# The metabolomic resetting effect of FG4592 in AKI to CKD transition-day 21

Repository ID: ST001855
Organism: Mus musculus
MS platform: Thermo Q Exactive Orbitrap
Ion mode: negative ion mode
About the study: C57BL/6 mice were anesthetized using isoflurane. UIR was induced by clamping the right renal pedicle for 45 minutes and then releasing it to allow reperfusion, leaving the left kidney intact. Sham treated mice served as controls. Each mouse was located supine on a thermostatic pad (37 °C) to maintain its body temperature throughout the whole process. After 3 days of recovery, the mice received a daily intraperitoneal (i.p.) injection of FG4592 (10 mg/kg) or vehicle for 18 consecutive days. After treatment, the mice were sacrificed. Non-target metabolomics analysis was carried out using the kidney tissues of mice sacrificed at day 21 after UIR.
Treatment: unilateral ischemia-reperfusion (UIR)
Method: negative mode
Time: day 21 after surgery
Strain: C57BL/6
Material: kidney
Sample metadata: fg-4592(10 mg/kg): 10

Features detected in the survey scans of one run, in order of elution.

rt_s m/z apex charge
773 533.370 3.4e5 -
773 148.060 1.4e5 -
773 243.196 1.3e5 -
773 540.365 1.1e5 -
773 165.066 6.9e4 -
773 149.999 6.6e4 -
773 170.081 3.7e4 -
773 132.065 3.1e4 -
774 595.290 2.6e5 -
774 447.167 1.8e5 -
774 113.023 1.7e5 -
774 111.007 5.9e4 -
774 189.041 5.2e4 -
774 237.061 5.1e4 -
775 643.290 3.4e5 -
775 520.269 3.4e5 -
775 104.034 1.9e5 -
775 544.103 5.4e4 -
775 157.900 4.9e4 -
775 305.097 4.7e4 -
775 329.233 4.1e4 -
775 375.256 3.3e4 -
777 118.049 4.4e5 -
777 191.107 2.4e5 -
777 159.938 8.6e4 -
777 560.381 8.2e4 -
777 125.899 6.7e4 -
777 482.047 6.4e4 -
777 128.958 5.9e4 -
777 162.048 5.7e4 -
777 831.595 5.6e4 -
778 570.285 1.4e5 -
778 616.363 6.2e4 -
778 161.934 5.0e4 -
778 819.558 3.5e4 -
780 238.913 8.2e4 -
780 518.084 5.3e4 -
780 167.045 4.2e4 -
780 185.092 4.2e4 -
780 602.071 4.2e4 -
780 673.481 3.4e4 -
781 621.305 3.3e5 -
781 552.295 1.7e5 -
781 423.243 7.5e4 -
783 344.136 6.4e5 -
783 663.486 9.2e4 -
783 149.999 7.4e4 -
783 486.148 5.1e4 -
784 255.197 6.5e4 -
784 216.013 6.2e4 -
784 195.810 5.1e4 -
784 201.112 4.5e4 -
786 607.199 4.1e5 -
786 160.934 3.4e5 -
786 297.244 7.1e4 -
786 271.228 7.0e4 -
786 225.113 5.9e4 -
786 110.034 5.1e4 -
787 92.673 2.2e5 -
787 438.299 1.6e5 -
787 465.319 1.6e5 -
787 171.102 8.5e4 -
787 267.197 8.3e4 -
787 223.082 6.8e4 -
787 120.895 5.2e4 -
789 504.310 7.5e4 -
789 348.011 5.0e4 -
790 425.334 2.6e5 -
790 200.029 1.4e5 -
790 554.338 6.2e4 -
790 148.039 2.8e4 -
792 121.998 5.7e5 -
792 396.225 2.2e5 -
792 481.237 2.0e5 -
792 338.216 1.9e5 -
792 433.237 1.1e5 -
792 118.014 7.2e4 -
793 144.044 2.5e5 -
793 379.202 1.1e5 -
793 150.055 9.0e4 -
793 672.469 7.8e4 -
793 519.067 6.6e4 -
793 111.007 5.4e4 -
795 464.315 5.3e5 -
795 437.276 3.1e5 1
795 642.363 1.4e5 -
795 333.208 1.4e5 -
795 94.809 1.1e5 -
795 446.969 7.5e4 -
795 275.151 7.3e4 -
795 527.319 7.2e4 -
795 401.291 6.6e4 -
795 858.680 5.9e4 -
795 190.014 5.8e4 -
795 327.233 5.4e4 -
796 597.306 5.7e5 1
796 277.181 5.6e5 -
796 458.240 3.7e5 -
796 134.035 5.5e4 -
798 243.196 2.3e5 -
798 94.979 6.4e4 -
798 776.547 6.2e4 -
800 395.061 4.1e5 1
800 423.081 9.7e4 -
800 116.929 8.1e4 -
800 139.050 6.8e4 -
800 486.148 6.5e4 -
800 744.548 5.6e4 -
800 562.225 5.6e4 -
800 309.207 5.2e4 -
801 100.932 3.8e5 -
801 269.212 2.9e5 -
801 313.239 2.1e5 -
803 210.076 2.1e5 -
803 134.887 2.0e5 -
803 394.263 2.0e5 -
803 171.138 1.7e5 -
803 312.095 1.2e5 -
803 152.885 9.3e4 -
804 499.072 3.2e5 1
804 524.094 2.9e5 -
804 202.964 2.3e5 -
804 134.898 1.9e5 -
804 405.232 1.6e5 -
804 445.190 1.5e5 -
804 92.673 1.5e5 -
804 543.105 1.4e5 -
804 164.009 1.3e5 -
804 125.023 1.3e5 -
804 141.029 1.1e5 -
804 269.034 9.9e4 -
804 457.025 8.7e4 -
804 359.226 7.2e4 -
806 459.291 6.3e5 1
806 255.233 5.9e5 1
806 287.166 3.6e5 -
806 114.933 3.6e5 -
806 369.241 2.7e5 -
806 118.925 2.6e5 -
806 139.928 2.2e5 -
806 747.565 2.1e5 1
806 533.289 1.9e5 -
806 109.932 1.7e5 -
806 575.052 1.6e5 1
806 506.326 1.6e5 -
806 85.998 1.5e5 -
806 126.904 1.3e5 -
806 123.007 1.3e5 -
806 145.922 1.2e5 -
806 101.932 1.0e5 -
807 667.534 3.9e5 1
807 112.998 3.8e5 -
807 198.032 3.8e5 -
807 455.191 3.7e5 -
807 616.363 2.9e5 1
807 508.341 2.7e5 1
807 138.889 2.4e5 -
807 94.003 2.3e5 -
807 109.998 2.0e5 -
807 455.028 1.8e5 -
807 441.101 1.7e5 -
807 636.351 1.7e5 -
807 739.395 1.6e5 1
807 117.918 1.5e5 -
807 100.924 1.3e5 -
807 180.841 1.2e5 -
807 178.843 1.1e5 -
807 274.094 1.1e5 -
807 666.537 1.1e5 -
807 191.055 1.0e5 -
807 138.959 1.0e5 -
807 327.218 9.5e4 -
807 475.198 8.4e4 -
807 120.895 7.9e4 -
807 124.014 7.4e4 -
809 142.923 4.5e5 -
809 315.254 4.1e5 -
809 126.018 3.9e5 -
809 132.922 3.7e5 -
809 542.105 3.5e5 -
809 403.127 3.1e5 -
809 360.255 2.3e5 -
809 113.925 2.0e5 -
809 150.990 2.0e5 -
809 165.074 1.6e5 -
809 112.022 1.5e5 -
809 297.119 1.4e5 -
809 465.056 1.3e5 -
809 143.921 1.3e5 -
809 525.095 9.6e4 -
809 412.193 8.0e4 -
809 716.525 7.0e4 -
809 128.036 4.1e4 -
810 161.912 2.3e5 -
810 609.214 1.9e5 -
810 466.296 1.7e5 -
810 817.372 7.3e4 -
810 419.051 6.2e4 -
810 689.139 5.4e4 -
810 233.154 5.1e4 -
812 211.133 6.2e5 -
812 118.049 4.3e5 -
812 347.011 3.9e5 -
812 525.114 2.5e5 1
812 303.200 2.4e5 -
812 131.089 2.2e5 -
812 558.334 2.1e5 -
812 287.045 2.1e5 -
812 582.378 1.7e5 -
812 509.101 1.5e5 -
812 586.328 1.5e5 -
812 197.066 1.4e5 -
812 257.212 1.1e5 -
812 393.017 8.6e4 -
812 883.537 7.8e4 -
812 118.040 7.3e4 -
812 629.172 6.8e4 -
812 501.056 6.6e4 -
813 449.174 6.2e5 -
813 524.336 6.1e5 1
813 409.236 5.0e5 -
813 370.279 2.2e5 -
813 293.212 1.9e5 -
813 585.353 1.4e5 -
813 640.293 1.1e5 -
813 190.014 7.7e4 -
813 115.058 7.4e4 -
813 141.018 5.6e4 -
813 191.102 3.4e4 -
815 279.233 2.3e5 -
815 353.213 1.4e5 -
815 331.268 1.2e5 -
815 311.223 1.2e5 -
815 146.965 1.1e5 -
815 159.029 1.0e5 -
815 857.676 1.0e5 1
815 309.208 9.2e4 -
815 257.069 7.0e4 -
815 110.034 6.7e4 -
815 140.009 5.7e4 -
816 498.263 3.2e5 -
816 831.595 1.1e5 -
816 149.988 8.5e4 -
816 446.969 7.1e4 -
816 560.331 4.7e4 -
816 810.567 4.6e4 -
818 194.081 4.3e5 -
818 539.075 2.2e5 -
818 672.470 8.1e4 -
818 505.179 7.1e4 -
818 153.867 6.1e4 -
818 359.226 5.8e4 -
818 124.998 5.6e4 -
819 486.148 1.5e5 -
819 515.124 1.2e5 -
819 241.083 1.1e5 -
819 813.547 6.2e4 -
819 160.060 5.9e4 -
819 127.050 5.2e4 -
821 371.066 5.1e5 -
821 216.013 6.8e4 -
821 555.387 6.5e4 -
821 353.980 5.7e4 -
821 125.899 5.7e4 -
821 149.023 4.9e4 -
822 512.300 3.6e5 -
822 686.331 2.4e5 -
822 181.050 1.3e5 -
822 281.249 9.1e4 -
822 832.607 7.7e4 -
822 371.282 5.0e4 -
824 118.003 2.7e5 -
824 140.985 2.4e5 -
824 295.228 2.2e5 -
824 435.252 1.3e5 -
824 95.023 1.0e5 -
824 138.001 8.3e4 -
824 135.049 7.0e4 -
824 99.007 6.9e4 -
824 154.946 6.7e4 -
824 227.128 6.1e4 -
825 662.332 3.3e5 -
825 357.123 2.4e5 -
825 554.383 1.7e5 -
825 816.577 1.6e5 1
825 299.259 1.6e5 -
825 311.118 1.4e5 -
825 149.987 1.0e5 -
825 751.548 1.0e5 -
825 519.177 9.2e4 -
825 870.586 7.6e4 -
825 165.066 6.3e4 -
825 167.034 5.9e4 -
825 128.036 3.1e4 -
827 215.009 5.2e5 -
827 279.197 3.5e5 -
827 351.185 3.2e5 1
827 481.333 2.9e5 1
827 808.514 1.3e5 -
827 171.019 7.1e4 -
827 118.964 6.6e4 -
827 866.555 5.7e4 -
827 112.002 4.9e4 -
829 450.263 4.3e5 -
829 742.541 2.8e5 -
829 232.924 1.3e5 -
829 585.081 8.0e4 -
829 142.086 7.9e4 -
829 562.225 6.5e4 -
829 133.049 6.4e4 -
829 771.519 4.4e4 -
829 91.842 3.3e4 -
830 461.098 5.4e5 1
830 161.009 3.4e5 -
830 449.313 2.8e5 -
830 450.135 2.4e5 -
830 267.233 1.9e5 -
830 93.008 1.8e5 -
830 750.546 1.8e5 -
830 653.163 1.6e5 -
830 133.998 1.5e5 -
830 562.315 1.5e5 -
830 351.254 1.4e5 -
830 375.185 1.3e5 -
830 540.076 1.2e5 -
830 707.389 1.0e5 -
830 149.987 1.0e5 -
830 449.174 8.4e4 -
830 147.044 8.2e4 -
830 126.928 7.9e4 -
830 738.508 7.5e4 -
830 178.086 7.5e4 -
830 380.273 6.8e4 -
830 597.154 5.5e4 -
830 147.019 5.0e4 -
832 165.934 4.3e5 -
832 112.050 4.3e5 -
832 624.225 3.9e5 1
832 766.540 3.4e5 -
832 312.255 2.1e5 -
832 838.591 1.9e5 -
832 216.853 1.6e5 -
832 546.282 1.5e5 -
832 233.154 1.4e5 -
832 249.149 1.3e5 -
832 128.070 1.2e5 -
832 139.013 1.2e5 -
832 405.304 1.2e5 -
832 539.347 9.3e4 -
832 151.050 9.0e4 -
832 774.544 7.6e4 -
832 446.969 7.2e4 -
832 139.050 6.2e4 -
832 523.331 5.8e4 -
832 697.483 5.5e4 -
832 170.045 2.8e4 -
833 227.077 2.2e5 -
833 285.077 2.1e5 -
833 437.267 1.5e5 -
833 786.507 1.4e5 1
833 820.571 1.2e5 -
833 146.023 1.1e5 -
833 876.577 1.0e5 -
833 586.328 1.0e5 -
833 102.054 8.4e4 -
833 519.067 7.6e4 -
833 328.113 7.4e4 -
833 98.023 6.3e4 -
835 125.927 5.4e5 -
835 121.003 3.2e5 -
835 151.060 3.0e5 -
835 92.673 2.2e5 -
835 339.233 1.2e5 -
835 736.494 1.1e5 -
835 327.233 8.8e4 -
835 809.518 8.8e4 -
835 171.076 8.6e4 -
835 527.289 8.5e4 -
835 455.354 8.2e4 -
835 637.524 7.6e4 -
835 807.502 7.5e4 -
835 450.316 7.4e4 -
835 813.585 7.2e4 -
835 621.191 6.9e4 -
836 455.251 5.6e5 1
836 379.270 3.0e5 -
836 106.003 2.5e5 -
836 671.467 2.2e5 -
836 830.592 1.9e5 -
836 683.424 1.8e5 1
836 818.556 1.6e5 1
836 561.223 1.4e5 -
836 844.571 1.3e5 1
836 878.591 1.3e5 -
836 349.242 9.9e4 -
836 778.561 8.9e4 -
836 764.524 8.5e4 -
836 404.130 8.4e4 -
836 409.245 8.2e4 -
836 669.451 8.1e4 -
